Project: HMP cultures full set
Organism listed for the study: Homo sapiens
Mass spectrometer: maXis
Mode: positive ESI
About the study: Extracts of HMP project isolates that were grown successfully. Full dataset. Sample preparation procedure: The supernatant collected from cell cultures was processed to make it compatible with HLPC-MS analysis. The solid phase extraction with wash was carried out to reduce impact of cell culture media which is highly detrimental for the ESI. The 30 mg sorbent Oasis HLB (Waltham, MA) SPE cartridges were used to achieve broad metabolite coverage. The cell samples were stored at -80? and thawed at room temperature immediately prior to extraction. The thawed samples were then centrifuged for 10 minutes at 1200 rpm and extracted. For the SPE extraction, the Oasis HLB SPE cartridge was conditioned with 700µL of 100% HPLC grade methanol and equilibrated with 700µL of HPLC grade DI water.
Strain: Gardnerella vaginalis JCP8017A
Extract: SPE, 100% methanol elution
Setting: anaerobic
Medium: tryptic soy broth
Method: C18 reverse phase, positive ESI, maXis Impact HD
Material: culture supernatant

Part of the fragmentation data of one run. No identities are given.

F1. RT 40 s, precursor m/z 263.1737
83.0594 31
84.0457 22
84.0817 54
85.0263 20
86.0975 84
110.0706 71
129.0995 25
130.0821 53
156.0756 26
157.1328 96
167.0828 27
185.1312 38
199.1038 19
244.1633 100

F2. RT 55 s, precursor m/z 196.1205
100.0625 7
100.0787 9
102.9482 7
110.0729 10
112.1141 14
119.0751 7
120.0820 100
124.0143 8
130.0835 10
134.0871 7
156.9886 8
164.9749 10
173.0878 12
196.1198 9

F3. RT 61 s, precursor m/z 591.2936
110.0712 22
129.0651 11
178.1350 13
223.1555 31
239.1433 11
244.1200 8
332.0464 11
332.1462 35
351.1708 10
361.1985 12
474.2572 12
582.7896 9
583.7836 8
591.2935 100

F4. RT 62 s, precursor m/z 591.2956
86.0983 9
110.0735 11
148.0590 15
178.1307 11
223.1548 21
224.1607 7
235.0923 14
240.1312 9
251.1466 18
332.1494 35
333.1426 8
361.1953 9
424.7116 11
591.2925 100

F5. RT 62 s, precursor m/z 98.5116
77.9978 25
87.0046 100
90.9463 11
93.9333 7
96.0086 68

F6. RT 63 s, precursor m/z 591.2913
81.0465 9
110.0697 20
138.0658 18
138.1284 8
148.0568 11
164.1144 9
178.1367 15
223.1550 21
240.1359 8
332.1434 24
474.2539 17
517.7719 10
518.2700 16
591.2911 100

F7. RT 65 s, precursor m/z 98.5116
87.0051 100
87.5059 27
89.5062 13
96.0079 28
96.6917 5
98.5110 12

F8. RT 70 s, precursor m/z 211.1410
83.0622 70
86.0961 57
98.0592 55
120.0826 100
121.0658 50
125.9856 66
127.0440 68
138.1284 64
159.0479 73
166.0864 70
175.0002 64
183.0553 91
183.1520 93
188.0663 73

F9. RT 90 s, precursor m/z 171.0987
78.9965 5
84.9605 7
88.0154 7
110.9751 5
111.0703 6
125.0973 14
137.1048 5
148.0169 18
148.0647 9
150.0158 8
160.0548 5
161.0388 7
167.9939 6
171.0962 100

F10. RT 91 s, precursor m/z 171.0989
78.9975 7
81.0674 7
83.0204 7
88.0132 8
102.9450 9
105.0343 12
130.0035 13
131.9943 7
146.9537 9
149.9387 7
150.0139 42
152.9510 8
158.0099 9
171.0975 100

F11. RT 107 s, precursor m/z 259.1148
84.0799 5
116.0678 6
120.0856 5
129.1015 9
133.9613 5
149.0124 9
167.0553 6
186.1204 12
208.9338 6
223.0441 7
230.7514 7
235.1499 7
244.1264 6
259.1156 100

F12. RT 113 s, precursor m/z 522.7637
84.0454 19
86.0958 75
129.1021 34
148.0607 27
214.1428 20
217.0789 27
235.0936 27
239.1385 22
242.1501 63
268.1325 18
332.1438 100
377.9841 18
507.4915 25
522.7630 35

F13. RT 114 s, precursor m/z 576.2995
110.0695 60
155.0916 23
213.1270 35
217.0841 27
217.1202 59
217.1466 33
244.1296 19
245.1317 24
266.1250 38
314.1692 100
331.1600 53
419.7184 50
428.2105 35
468.2485 40

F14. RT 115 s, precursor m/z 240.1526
81.0429 10
84.0490 14
86.0965 100
105.0743 9
109.0699 11
110.0740 41
112.0272 11
117.0715 9
147.1177 9
166.0623 38
178.1302 9
211.7638 9
223.1405 15
234.1196 9

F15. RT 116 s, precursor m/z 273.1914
110.0647 31
115.0859 22
121.0704 27
123.1101 29
129.1033 25
136.0745 27
171.1571 24
175.1234 23
185.1200 22
199.1043 22
203.9994 31
214.1527 52
256.1250 31
256.1667 100

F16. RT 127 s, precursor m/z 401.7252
84.0807 50
129.1009 10
130.0501 17
136.0619 75
147.0758 28
155.1164 9
181.1300 10
197.1279 12
227.1028 12
244.1293 100
245.1336 7
261.1266 9
299.2085 25
396.2629 12

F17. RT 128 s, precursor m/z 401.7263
84.0804 30
129.1017 13
130.0484 8
136.0734 15
147.0758 27
181.1335 6
183.1483 7
227.1019 15
233.1289 7
244.1288 100
245.1327 9
261.1231 8
299.2069 23
396.2593 12

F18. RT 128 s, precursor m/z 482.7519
84.0810 9
130.0483 9
147.0745 17
227.1014 10
228.1226 8
244.1282 100
245.1342 13
246.1329 5
255.1298 7
270.1468 33
280.1624 7
308.1599 5
338.8406 7
407.1965 5

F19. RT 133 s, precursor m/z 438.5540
84.0433 53
86.0951 50
101.0681 43
110.0706 100
120.0790 59
217.1164 62
219.1093 56
235.1195 38
296.1637 60
314.1719 47
353.6577 37
377.6669 62
417.1902 36
435.1975 35

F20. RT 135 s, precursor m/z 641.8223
110.0698 16
155.0925 12
166.0598 14
217.1177 41
235.1219 20
266.1216 16
269.1070 27
314.1716 100
315.1741 16
363.1757 12
397.1665 20
485.2434 20
533.7667 17
641.8224 75

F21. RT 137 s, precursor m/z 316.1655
86.0957 7
104.0520 23
112.0861 15
183.1235 12
183.1488 7
188.0945 21
200.1506 19
202.0905 7
213.0854 12
229.1547 43
230.1546 7
255.1096 6
272.1346 100
273.1371 12

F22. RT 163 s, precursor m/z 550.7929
120.0809 5
127.0865 5
136.0753 24
155.0813 15
183.1492 9
213.0874 8
217.1335 11
230.1135 100
231.1160 10
235.1437 14
245.1285 8
263.1389 9
337.2248 13
365.2180 17

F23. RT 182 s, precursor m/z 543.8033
86.0930 7
116.0699 100
120.0549 12
217.1290 7
229.1559 33
233.1398 36
234.1430 11
245.1042 6
298.1479 6
326.2177 6
498.4909 14
498.9871 12
507.4957 16
533.2493 8

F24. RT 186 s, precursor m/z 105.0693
75.9495 10
105.0701 100

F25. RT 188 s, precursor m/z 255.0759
128.0493 5
141.0559 5
151.1480 6
154.0653 9
164.9190 5
169.0739 5
181.0760 38
182.0730 5
183.0619 8
197.1518 6
209.0716 45
227.0813 90
237.0663 14
255.0789 100

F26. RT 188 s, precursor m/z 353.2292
82.0674 6
126.1306 7
153.0710 7
161.0612 5
161.0983 6
168.1180 6
174.1298 7
231.9020 7
240.1325 8
333.1393 6
335.6637 8
342.1261 7
351.2130 22
353.2309 100

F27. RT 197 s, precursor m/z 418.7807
130.0487 38
144.1003 53
147.0781 48
212.1627 21
227.1017 51
244.1294 84
256.1978 18
256.2255 100
257.2275 25
283.2169 26
369.3097 60
370.3879 18
397.3071 91
398.3127 19

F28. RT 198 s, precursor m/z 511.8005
133.0609 5
142.0861 24
213.0865 10
230.1134 100
231.1152 10
254.2123 67
255.2143 8
337.2220 8
365.2171 12
401.2788 11
429.2749 12
430.2806 6

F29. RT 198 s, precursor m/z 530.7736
142.0875 23
197.0678 10
229.1546 24
246.1154 12
254.2083 10
264.1385 10
337.1520 11
387.6954 11
408.6832 14
438.7025 11
473.2612 9
522.2539 31
523.2544 11
530.7717 100

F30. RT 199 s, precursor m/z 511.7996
133.0576 4
142.0855 24
155.0793 4
213.0845 9
230.1140 100
231.1166 7
232.1196 4
254.2117 84
255.2139 14
337.2231 10
365.2149 12
401.2824 12
429.2741 16
430.2815 6

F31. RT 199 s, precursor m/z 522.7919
142.0850 35
228.9109 13
230.1157 19
239.1425 14
254.2157 100
255.2132 33
346.4042 14
360.1789 15
395.4725 19
411.8696 16
493.6807 15
498.5039 13
514.2830 19
522.7941 91

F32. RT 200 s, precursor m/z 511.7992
133.0642 5
142.0857 23
213.0837 7
215.1384 7
230.1139 100
231.1163 8
254.2107 49
255.2130 10
337.2246 12
343.1763 6
365.2068 4
401.2740 17
429.2762 14
430.2776 9

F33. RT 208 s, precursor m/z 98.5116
78.9992 8
82.9953 8
87.0042 100
88.9515 7
96.0072 23
97.0098 11

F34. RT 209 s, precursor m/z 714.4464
102.0529 7
120.0786 7
167.0778 5
183.1568 3
214.1803 30
215.1833 6
217.1345 5
229.1543 31
230.1567 8
311.2314 5
339.2375 3
486.2990 19
487.3012 5
714.4409 100

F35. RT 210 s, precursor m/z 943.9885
140.9935 12
149.1296 14
177.0350 13
198.9280 12
205.1401 14
244.1814 19
316.3433 15
375.0088 15
399.3306 14
423.3562 37
441.3522 12
441.3725 20
939.9596 13
943.9842 100

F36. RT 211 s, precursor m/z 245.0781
85.0977 5
111.9915 8
120.0806 4
144.9873 4
163.1071 5
166.0479 6
175.9799 6
184.0746 4
198.1340 5
217.0015 4
218.1312 5
222.9783 6
230.9296 5
245.0775 100

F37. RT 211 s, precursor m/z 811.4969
142.0853 31
229.1557 9
254.2114 100
255.2155 16
383.2290 15
430.2818 5
811.4971 56

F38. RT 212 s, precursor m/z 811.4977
142.0865 20
155.0823 4
254.2113 100
255.2116 11
286.1783 8
383.2271 26
429.2677 6
811.4988 42

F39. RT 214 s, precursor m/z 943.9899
141.0977 13
173.1331 11
204.1097 14
245.1170 17
252.1233 14
269.8061 14
305.3333 13
320.1703 13
414.8157 11
441.4061 12
458.1735 15
524.9991 12
586.4871 14
943.9949 100

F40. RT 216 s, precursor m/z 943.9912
142.0886 9
208.8170 10
221.1578 10
254.2105 22
275.0405 10
303.1625 12
358.8297 10
397.3985 11
477.2905 12
481.4247 11
528.7828 12
826.6805 12
834.9424 10
943.9930 100

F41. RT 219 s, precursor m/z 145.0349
84.9591 27
102.9701 6
103.0797 13
104.0080 19
117.9540 6
118.9917 5
119.0888 7
119.9722 9
119.9989 9
121.9661 7
122.0184 100
123.0233 6
133.9778 7
145.0325 9

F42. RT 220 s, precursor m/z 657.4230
142.0863 53
229.1499 13
254.2113 100
255.2138 19
401.2793 20
402.2841 7
429.2746 57
430.2788 13
657.4255 69

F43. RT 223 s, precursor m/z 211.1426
86.0957 21
97.9943 14
124.1147 8
125.9859 10
127.9834 9
130.0516 11
136.0093 10
137.0999 7
170.9543 10
183.1472 8
186.9628 21
194.1365 7
204.9843 7
211.1452 100

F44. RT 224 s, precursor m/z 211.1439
82.0656 9
86.0833 9
86.1013 11
97.9931 14
98.0624 11
131.0009 13
149.0113 10
151.9474 8
152.0046 8
161.0433 9
165.1270 8
166.1075 8
183.1514 21
211.1466 100

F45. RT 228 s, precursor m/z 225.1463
100.9868 7
119.9592 7
141.9566 28
143.9914 7
149.0233 10
152.0121 10
154.1324 10
155.0262 8
158.0211 10
160.0669 8
164.9876 8
182.9493 8
210.0888 10
225.1451 100

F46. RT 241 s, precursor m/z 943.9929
165.0484 10
185.0940 16
213.9213 16
231.1059 8
295.1410 13
366.9664 9
408.7606 13
599.8777 9
613.1685 8
679.3466 8
694.0273 13
784.1776 12
924.5237 9
943.9984 100

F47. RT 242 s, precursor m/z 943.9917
84.0828 5
125.0312 8
344.2018 5
404.1048 5
411.7515 6
452.1711 5
490.4456 10
500.4760 8
556.7547 7
624.9175 5
696.8880 5
762.9703 7
842.3391 6
943.9928 100

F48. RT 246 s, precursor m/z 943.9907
80.9478 9
150.0569 9
201.0300 11
275.0561 9
344.3891 14
419.3851 13
425.1226 10
432.8563 11
600.2559 9
744.4851 12
756.5266 11
927.5179 10
930.9760 11
943.9891 100

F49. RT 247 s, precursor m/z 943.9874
191.0786 11
300.1467 10
383.1217 12
424.3746 12
529.5618 14
615.0175 11
637.1321 11
655.6392 10
659.2300 10
835.3998 15
845.4362 10
875.9719 11
940.2847 12
943.9874 100

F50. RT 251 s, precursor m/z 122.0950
79.0580 6
80.9935 6
96.9979 6
105.0699 100
106.0758 18
113.9630 5
122.0949 18

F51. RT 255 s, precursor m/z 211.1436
109.1009 75
122.1055 44
131.0032 78
152.9470 63
175.0954 100
176.1536 56
177.9807 63
183.1492 41
195.9945 53
197.9754 81
202.0067 41

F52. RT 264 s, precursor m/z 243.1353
110.0651 9
140.0268 10
149.0097 7
151.0724 10
159.9624 6
184.9490 6
197.0243 7
200.2071 9
230.0980 7
234.1022 7
239.0561 6
241.0738 6
243.1371 100

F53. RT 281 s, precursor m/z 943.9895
262.9572 11
270.9484 11
272.0022 14
323.8932 14
355.1407 11
386.9686 11
433.7346 13
447.9974 16
488.7468 11
799.9323 15
820.9629 13
871.1442 16
897.9736 14
943.9978 100

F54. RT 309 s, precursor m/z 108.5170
77.9979 29
86.0235 25
87.0034 100
96.0078 80

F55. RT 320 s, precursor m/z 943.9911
86.0931 12
292.8908 11
397.8411 12
414.4871 12
419.8211 14
425.6627 11
440.2998 11
451.9628 11
606.7095 11
649.7428 11
685.6957 11
776.6108 11
943.9866 94
943.9999 100

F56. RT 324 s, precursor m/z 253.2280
96.0861 11
98.9748 8
134.0137 7
179.0724 7
191.0350 9
193.9151 7
208.1016 10
208.8077 9
208.9179 9
211.0195 9
212.9509 8
232.0865 8
232.8822 6
253.2243 100

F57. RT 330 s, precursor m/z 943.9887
267.9417 10
324.7668 10
355.0479 10
443.9330 10
474.9064 10
530.7350 10
542.1364 11
582.0110 12
660.6302 11
690.0372 12
691.5594 10
711.9626 10
716.1680 16
943.9944 100

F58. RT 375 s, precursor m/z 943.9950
87.0442 15
225.1191 9
259.1161 8
489.0246 11
497.9335 10
538.7855 8
629.5224 10
675.7020 8
681.9141 8
717.7554 9
795.4234 7
939.6281 8
941.0292 9
943.9836 100

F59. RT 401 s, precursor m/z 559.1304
169.0431 3
208.0080 4
225.0954 3
269.9776 4
286.0061 5
301.2155 5
334.0380 4
355.0691 4
357.0857 4
395.8943 4
414.9311 4
421.2350 4
534.0045 4
559.1310 100

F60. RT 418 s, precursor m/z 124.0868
80.0474 5
99.9442 3
115.9630 10
124.0848 100

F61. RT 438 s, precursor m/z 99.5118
79.0070 11
88.0062 20
89.0004 15
97.0099 100
98.0074 15

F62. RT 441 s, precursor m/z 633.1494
143.9700 2
225.0287 2
225.0650 2
227.0445 2
299.0696 2
301.0582 2
355.0711 4
357.0626 2
358.0759 2
400.7074 2
431.0608 3
533.1494 3
551.6730 2
633.1496 100

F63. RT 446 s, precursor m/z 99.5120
78.9999 8
88.0014 26
89.0009 11
97.0088 100

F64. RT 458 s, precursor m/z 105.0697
88.0077 9
95.9523 10
105.0710 100

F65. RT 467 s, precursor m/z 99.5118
74.9364 8
78.9988 13
87.0034 7
88.0030 53
89.0036 18
97.0083 100
98.0060 18

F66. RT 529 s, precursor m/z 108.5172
108.0542 29
108.0781 27
108.5159 100

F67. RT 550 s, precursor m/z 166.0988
81.0457 7
84.0628 5
85.0231 7
108.0444 8
110.0656 13
124.0849 58
125.0663 11
125.0888 17
126.0741 8
147.0880 13
148.0851 13
149.0292 13
151.0085 12
166.0988 100

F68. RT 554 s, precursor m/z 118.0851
75.9256 11
76.9329 35
94.9410 16
118.0866 100

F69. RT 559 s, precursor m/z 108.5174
97.0063 86
108.5157 100

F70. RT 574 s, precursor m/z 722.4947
251.0447 10
327.0716 9
383.1425 11
439.2049 29
440.2156 7
495.2670 38
496.2750 10
497.2666 7
551.3278 8
607.3885 14
663.4528 50
664.4591 12
685.4348 100
686.4395 43

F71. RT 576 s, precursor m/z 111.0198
78.9978 40
82.0526 12
88.0033 98
88.9996 33
91.0116 16
97.0106 86
98.0068 100
99.9883 6
100.0085 29
107.0134 25
109.0194 13

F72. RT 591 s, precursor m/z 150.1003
80.9482 31
107.0508 12
109.0735 35
110.0716 9
110.0812 14
111.0691 6
118.9572 11
122.0477 12
123.0925 19
132.0793 8
148.0833 10
150.1025 100

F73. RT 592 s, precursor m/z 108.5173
80.0481 100
99.5132 88
100.5093 88

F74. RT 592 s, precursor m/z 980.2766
149.0450 43
221.0835 28
225.0433 36
239.0928 63
281.0513 30
299.0622 100
355.0705 84
356.0727 26
359.0281 43
429.0873 89
430.0882 31
503.1079 62
504.1097 46
980.2821 26

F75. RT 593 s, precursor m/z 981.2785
149.0449 26
167.0541 25
221.0859 34
225.0419 35
239.0941 82
281.0505 28
299.0587 100
355.0700 59
356.0679 34
359.0260 47
429.0871 62
430.0876 34
503.1021 44
504.1064 27

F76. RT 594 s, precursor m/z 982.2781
149.0431 32
221.0826 24
225.0432 58
239.0939 51
281.0521 22
285.0088 28
299.0620 98
300.0645 23
355.0692 75
359.0275 34
429.0878 100
430.0847 34
503.1048 49
504.1044 26

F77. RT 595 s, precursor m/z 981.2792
149.0438 47
167.0558 32
221.0842 37
225.0412 46
239.0944 94
281.0501 28
299.0625 92
300.0633 38
355.0691 75
359.0281 49
429.0899 100
430.0916 35
503.1071 75
504.1056 33

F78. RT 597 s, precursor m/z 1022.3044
147.0648 20
149.0451 32
239.0888 28
281.0611 16
299.0632 100
301.0624 22
317.8745 21
355.0810 20
359.0319 24
415.0323 25
429.0830 39
503.1064 43
509.2528 17
664.8476 16

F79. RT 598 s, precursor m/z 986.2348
149.0412 14
225.0448 17
239.0938 27
241.0898 14
299.0631 26
301.0586 13
355.0716 18
359.0248 18
429.0858 21
430.0854 18
431.0896 15
504.1084 13
505.1036 21
986.2338 100

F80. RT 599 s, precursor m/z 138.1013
79.0229 5
81.0679 4
96.0823 5
97.0721 3
98.0708 3
110.0713 3
115.9644 3
121.0415 3
122.0833 4
123.0625 3
138.1008 100

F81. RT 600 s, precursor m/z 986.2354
221.0829 10
225.0404 13
239.0942 16
299.0612 29
300.0591 14
355.0691 21
356.0733 14
359.0300 12
429.0919 15
430.0904 15
431.0878 12
504.1140 11
505.1063 10
986.2355 100
